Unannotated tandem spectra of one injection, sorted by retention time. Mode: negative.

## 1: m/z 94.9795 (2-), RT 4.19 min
94.9796;406, 76.9690;999

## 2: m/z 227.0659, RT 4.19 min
209.1180;119, 183.1387;999, 97.9999;134

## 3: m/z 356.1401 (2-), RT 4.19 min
341.1074;56, 338.2166;140, 312.1398;156, 296.1191;56, 241.0657;974, 221.0667;215, 179.0558;264, 161.0451;999, 155.0446;57, 143.0338;153, 132.9286;50, 128.0337;103, 125.0235;44, 119.0335;51, 115.0387;118, 114.0553;659, 113.0232;211, 101.0234;663, 97.0286;365, 92.8292;48, 89.0236;220, 85.0280;146, 84.5825;62, 83.0124;128, 77.3882;51, 73.0285;621, 71.0129;476, 59.0127;324

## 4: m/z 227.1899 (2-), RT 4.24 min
209.1181;118, 183.1388;999, 98.0000;115

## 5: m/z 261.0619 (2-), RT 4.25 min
425.1640;21, 261.0624;999, 114.0551;81, 96.9591;269, 91.0543;36, 80.9642;52, 79.9563;114

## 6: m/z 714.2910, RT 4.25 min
714.2929;384, 504.1667;320, 503.1633;202, 444.1460;78, 443.1423;72, 426.1326;73, 384.1239;177, 383.1204;241, 342.1131;335, 341.1095;491, 222.0711;80, 221.0666;267, 180.0588;104, 179.0557;374, 162.0483;239, 161.0450;999, 143.0343;116, 119.0341;106, 113.0233;93, 102.0267;73, 101.0234;525, 97.0285;156, 89.0234;212, 85.0285;63, 83.0128;74, 73.0284;315, 71.0128;324, 59.0128;444

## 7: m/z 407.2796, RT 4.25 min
407.2811;999

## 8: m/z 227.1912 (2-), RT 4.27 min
209.1182;128, 183.1387;999, 97.9999;119

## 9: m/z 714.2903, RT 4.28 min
714.2927;370, 504.1669;324, 503.1630;195, 444.1487;85, 426.1329;63, 425.1291;59, 384.1233;190, 383.1205;238, 342.1132;308, 341.1097;482, 222.0701;101, 221.0668;264, 180.0590;97, 179.0557;413, 162.0483;219, 161.0450;999, 143.0343;122, 119.0339;97, 113.0235;97, 102.0265;73, 101.0235;506, 97.0286;142, 89.0234;232, 85.0286;68, 83.0129;84, 73.0285;319, 71.0128;331, 59.0128;410

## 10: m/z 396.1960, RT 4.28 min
396.1974;999, 352.2068;8, 265.1022;36, 264.0992;22, 228.1437;126, 227.1403;96, 219.7940;5, 198.1339;27, 197.1289;24, 168.0485;24, 167.0460;37, 155.0784;8, 154.0695;9, 153.0662;7, 131.0897;22, 130.0864;50, 127.0500;25, 125.0430;5, 124.0393;16, 114.0549;8, 96.0450;5, 82.0284;14

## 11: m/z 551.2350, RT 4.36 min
551.2311;146, 341.1093;593, 281.0888;96, 263.0779;66, 221.0668;357, 179.0558;437, 161.0449;999, 143.0345;123, 131.0338;35, 125.0230;42, 119.0340;136, 115.0386;55, 113.0233;116, 101.0235;467, 97.0284;152, 89.0234;249, 87.0073;42, 85.0282;61, 83.0126;54, 81.0332;22, 73.0285;203, 71.0128;289, 59.0127;414

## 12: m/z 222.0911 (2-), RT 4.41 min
399.1853;8, 369.1746;123, 222.0915;999, 220.0318;5, 199.0890;25, 183.4294;6, 155.2550;8, 133.1037;5, 121.7816;5, 107.8753;6, 96.9591;247, 96.2235;6, 75.0074;25, 72.9920;34, 58.9330;5

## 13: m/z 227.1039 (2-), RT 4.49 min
227.1046;131, 209.1181;95, 183.1387;999, 183.1140;87, 165.1282;20, 97.9999;90

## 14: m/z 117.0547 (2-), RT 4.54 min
133.2527;32, 117.0548;999, 107.8705;25, 97.6099;21, 92.9709;23, 88.7415;24, 86.3574;23, 84.7085;21, 81.0247;19, 80.9926;19, 77.9378;32, 77.5410;23, 77.5363;22, 77.5318;23, 77.5007;16, 77.4895;20, 77.3474;17, 74.2726;20, 73.0285;17, 71.0492;743, 70.6921;22, 58.9326;22, 54.1238;18

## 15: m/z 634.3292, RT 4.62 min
634.3300;999, 590.3038;394, 589.2999;28, 546.3146;31, 533.2759;12, 479.2714;14, 321.1654;27, 320.1605;23, 276.1719;11, 269.1344;41, 268.1310;66, 210.1325;44, 209.1295;80, 207.0778;19, 181.0980;18, 179.0456;33, 171.0770;32, 163.0872;18, 128.0341;15, 127.0870;29, 127.0502;23, 114.0550;12, 113.0710;11, 82.0652;19, 82.0287;29, 74.0237;36, 66.0337;11, 58.0286;17

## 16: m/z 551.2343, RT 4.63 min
551.2311;186, 341.1095;621, 281.0889;125, 263.0767;74, 221.0666;411, 179.0556;516, 161.0450;999, 143.0341;144, 131.0341;48, 119.0341;130, 115.0389;53, 113.0234;144, 101.0234;459, 97.0287;157, 95.0127;24, 89.0234;295, 87.0074;52, 85.0280;24, 84.0252;21, 83.0125;87, 77.9400;21, 73.0285;245, 71.0128;322, 59.0127;362

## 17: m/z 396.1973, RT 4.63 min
396.1975;999, 265.1029;47, 264.0987;21, 255.1540;6, 239.1237;5, 228.1438;136, 227.1401;88, 198.1326;36, 197.1293;37, 168.0487;22, 167.0456;42, 154.0699;6, 153.0665;13, 131.0902;26, 130.0866;49, 127.0502;30, 124.0398;22, 114.0548;7, 82.0286;15

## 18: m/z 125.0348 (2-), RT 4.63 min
133.1343;75, 125.0348;999, 121.7709;72, 101.3295;54, 91.9167;57, 87.8142;49, 87.7214;47, 87.6949;68, 86.3527;69, 83.8283;64, 83.7594;61, 83.7524;106, 83.7473;102, 83.7421;49, 83.4632;50, 80.1593;52, 80.1455;58, 77.9352;84, 76.7466;51, 76.7320;68, 76.6205;73, 70.6903;54, 70.4367;44, 60.0441;44, 54.7434;45, 54.1220;52

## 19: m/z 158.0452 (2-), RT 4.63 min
158.0449;42, 116.0708;565, 114.0909;50, 114.0551;999, 102.0547;45, 88.0394;292, 86.0602;71

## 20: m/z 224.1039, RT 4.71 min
224.1042;999, 207.0772;16, 181.0978;34, 165.0665;650, 153.0664;612, 151.0503;21, 137.0347;14, 125.0349;152, 124.0396;17, 114.0553;15, 113.0708;21, 97.0398;41, 84.0080;29, 70.0286;15, 58.0287;81

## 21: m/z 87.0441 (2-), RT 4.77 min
102.3801;10, 98.9562;9, 88.5737;8, 87.0442;999, 84.6922;10, 80.8920;10, 78.5468;8, 77.9354;11, 77.4798;11, 77.4487;19, 77.4442;9, 77.4185;10, 77.3982;13, 77.3935;15, 77.3888;9, 77.3735;9, 77.3621;9, 74.1401;13, 74.1358;10, 71.1278;9, 71.1171;11, 71.0793;12, 68.2538;10, 68.2438;11, 68.1952;11, 66.0862;9, 58.9323;9, 52.7524;9

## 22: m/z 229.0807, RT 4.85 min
229.0818;999, 206.0777;7, 197.0723;7, 185.1190;76, 183.1138;34, 96.9591;280, 82.0284;7, 79.9563;29, 75.0076;27, 72.9922;37

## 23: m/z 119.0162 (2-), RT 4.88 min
133.0741;967, 126.1864;677, 122.8766;790, 107.8759;711, 107.8684;756, 92.7477;729, 84.4335;703, 81.0001;720, 79.9518;594, 77.8133;936, 77.3223;999, 77.2775;931, 74.0653;714, 74.0529;714, 70.8610;788, 51.9444;559

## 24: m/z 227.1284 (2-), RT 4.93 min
227.1269;66, 183.1136;999, 127.0868;62, 116.0708;45, 112.0395;44, 82.0288;114, 70.0288;23

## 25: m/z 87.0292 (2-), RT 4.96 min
87.0442;999

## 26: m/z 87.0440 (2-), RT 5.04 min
87.0442;999

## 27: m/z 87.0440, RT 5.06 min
87.0442;999

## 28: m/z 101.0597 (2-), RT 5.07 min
107.8660;8, 101.0598;999, 97.4900;10, 84.7020;9, 80.9777;11, 77.9286;12, 77.5303;12, 77.3356;12, 74.2830;9, 71.2226;8, 71.0049;8, 68.1388;9, 65.6146;9, 64.9880;8, 60.9919;14, 58.9260;9, 56.9944;56, 56.2928;9, 54.1161;7

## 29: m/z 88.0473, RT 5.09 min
88.0475;999

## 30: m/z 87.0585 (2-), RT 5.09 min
87.0442;999

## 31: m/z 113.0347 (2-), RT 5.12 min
113.0347;506, 101.8016;25, 101.7766;20, 96.2206;23, 88.3037;22, 86.3567;27, 84.1769;27, 76.9965;31, 73.6238;20, 68.9947;999, 58.9316;23

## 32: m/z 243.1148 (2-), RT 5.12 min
389.2709;7, 345.1381;9, 243.1153;999, 199.1336;24, 191.0375;6, 96.9591;151, 95.9510;9, 79.9565;14, 73.0282;5

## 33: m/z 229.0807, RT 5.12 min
229.0809;999, 206.0775;14, 185.1192;75, 184.1163;13, 183.1132;37, 96.9591;243, 80.0896;5, 79.9561;21, 75.0077;25, 72.9921;42

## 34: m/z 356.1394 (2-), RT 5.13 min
338.2175;73, 338.1732;30, 312.1911;178, 312.1393;210, 300.3756;79, 241.0653;999, 221.0671;103, 179.0560;119, 161.0450;330, 154.9990;48, 150.0554;34, 143.0343;36, 128.0343;64, 119.0340;28, 116.0707;73, 114.0551;618, 113.0235;81, 107.8775;31, 101.0234;238, 97.0287;148, 96.2235;24, 89.0229;71, 85.0282;26, 83.0127;39, 77.9410;29, 73.0285;217, 71.0129;199, 59.0127;143

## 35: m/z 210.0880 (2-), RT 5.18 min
210.0890;999, 208.1086;23, 192.0774;61, 182.0920;19, 167.0819;124, 167.0461;62, 165.0663;41, 155.2968;8, 153.0659;24, 152.0580;16, 151.0506;254, 150.0554;45, 149.0715;56, 141.0664;59, 133.1406;9, 125.0342;10, 123.0555;16, 123.0187;18, 113.0711;137, 111.0188;10, 107.8721;8, 98.0238;38, 96.0081;166, 83.0601;10, 77.9360;8, 77.3653;8, 77.3181;7, 58.0288;37

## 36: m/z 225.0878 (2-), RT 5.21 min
225.0880;999, 207.0773;39, 181.0978;380, 179.0818;8, 167.0462;28, 166.0694;18, 165.0665;163, 154.0695;20, 153.0663;66, 125.0347;58, 113.0709;42, 112.0397;28, 97.0395;18, 82.0287;13, 71.0128;46, 67.0177;18, 59.0127;24

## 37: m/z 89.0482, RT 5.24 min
89.0482;999, 76.9164;21, 74.0859;20, 74.0585;21, 71.0125;29, 58.9280;16

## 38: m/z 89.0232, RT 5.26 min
89.0234;999, 75.0878;16, 71.0127;27, 58.9372;21

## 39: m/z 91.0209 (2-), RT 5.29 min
93.0004;706, 91.0211;177, 75.9612;46, 74.9897;999, 59.9662;99

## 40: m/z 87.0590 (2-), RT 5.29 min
87.0442;999

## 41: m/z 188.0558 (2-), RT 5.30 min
188.0557;219, 144.0659;693, 144.0421;28, 144.0300;182, 132.9449;25, 126.0552;911, 121.7901;21, 118.0497;34, 114.0547;62, 100.0394;999, 96.2275;23, 87.0078;156, 86.0599;24, 80.8076;23, 77.3349;21, 72.0444;146

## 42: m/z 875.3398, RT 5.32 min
875.3423;654, 665.2159;426, 587.1874;59, 545.1738;341, 503.1638;222, 443.1432;58, 383.1203;484, 341.1094;143, 323.0991;118, 281.0894;62, 263.0785;91, 221.0669;356, 179.0559;450, 161.0451;999, 143.0343;131, 132.9398;31, 119.0343;106, 113.0236;127, 101.0235;595, 97.0284;157, 89.0233;219, 87.0077;28, 85.0283;93, 83.0127;90, 73.0285;274, 71.0128;400, 69.0336;27, 59.0128;567

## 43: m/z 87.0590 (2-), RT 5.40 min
77.7704;999

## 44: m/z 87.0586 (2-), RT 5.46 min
96.2200;999, 84.2326;988, 84.2034;988, 80.5342;998

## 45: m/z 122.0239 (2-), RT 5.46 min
133.1685;48, 122.0239;999, 107.8785;44, 86.3609;25, 84.8201;31, 84.7318;36, 81.0922;35, 80.8507;28, 78.0337;178, 77.7320;27, 77.6936;30, 77.5449;32, 77.3782;41, 74.3320;33, 74.1121;28, 64.4156;29, 58.9357;32, 50.6895;25

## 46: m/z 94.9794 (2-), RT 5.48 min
94.9797;381, 76.9690;999

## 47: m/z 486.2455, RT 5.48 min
486.2467;999, 396.2150;352, 366.2043;78, 324.1935;660, 211.1086;31, 209.1289;77, 194.1184;122, 166.0866;40, 140.0708;26, 124.0264;48, 114.0551;179

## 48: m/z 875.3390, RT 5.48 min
875.3424;610, 665.2161;411, 587.1849;79, 545.1738;342, 503.1633;198, 443.1451;45, 383.1201;549, 341.1094;203, 323.0982;129, 281.0887;63, 263.0782;101, 221.0668;388, 179.0557;462, 161.0450;999, 143.0344;160, 125.0232;50, 119.0342;108, 113.0234;121, 101.0235;639, 97.0285;146, 95.0127;41, 89.0234;204, 87.0077;56, 85.0284;122, 83.0129;105, 73.0285;316, 71.0128;423, 59.0128;624

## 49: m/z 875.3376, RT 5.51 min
875.3420;643, 665.2162;405, 587.1824;82, 545.1733;352, 503.1621;230, 443.1449;42, 383.1205;537, 341.1105;197, 323.0995;142, 281.0880;60, 263.0777;118, 221.0667;405, 179.0557;465, 161.0449;999, 143.0343;149, 125.0237;39, 119.0339;110, 115.0389;49, 113.0234;122, 101.0234;644, 97.0285;169, 89.0234;241, 87.0075;62, 85.0282;125, 83.0126;111, 73.0284;310, 71.0128;400, 59.0128;573

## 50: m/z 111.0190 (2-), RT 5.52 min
121.8810;25, 121.7870;39, 111.0191;999, 107.8776;32, 101.8272;26, 88.1747;31, 88.1453;27, 88.1247;30, 87.5330;28, 86.3634;41, 84.1855;26, 84.1788;26, 84.1606;35, 84.1545;28, 84.1486;27, 84.1149;40, 81.0443;138, 80.5394;31, 80.5065;30, 80.4990;31, 77.9415;42, 77.0258;33, 77.0078;28, 77.0036;34, 76.9990;27, 76.9934;25, 70.7415;27, 51.5220;26

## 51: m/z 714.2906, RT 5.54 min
714.2927;346, 504.1671;355, 503.1632;221, 444.1464;84, 443.1421;62, 425.1317;66, 384.1236;183, 383.1207;231, 342.1129;325, 341.1094;497, 222.0699;95, 221.0665;268, 180.0596;122, 179.0558;487, 162.0485;255, 161.0450;999, 143.0343;127, 119.0341;130, 113.0236;113, 102.0268;73, 101.0235;529, 97.0285;182, 89.0235;257, 85.0285;60, 83.0128;89, 73.0285;314, 71.0128;357, 59.0128;479

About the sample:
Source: Homo sapiens
Acquired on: Thermo Q Exactive HF hybrid Orbitrap
Preparation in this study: Stool polar metabolite extraction at 10 mg/mL; HILIC (SeQuant ZIC-pHILIC) LC-MS/MS on Thermo Q Exactive HF with data-dependent acquisition.
This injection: clinical group: peanut allergic; material: feces; time: infancy; chromatography: HILIC; SeQuant ZIC-pHILIC (150 x 2.1 mm,5um); allergic infant: Allergic infant
Project: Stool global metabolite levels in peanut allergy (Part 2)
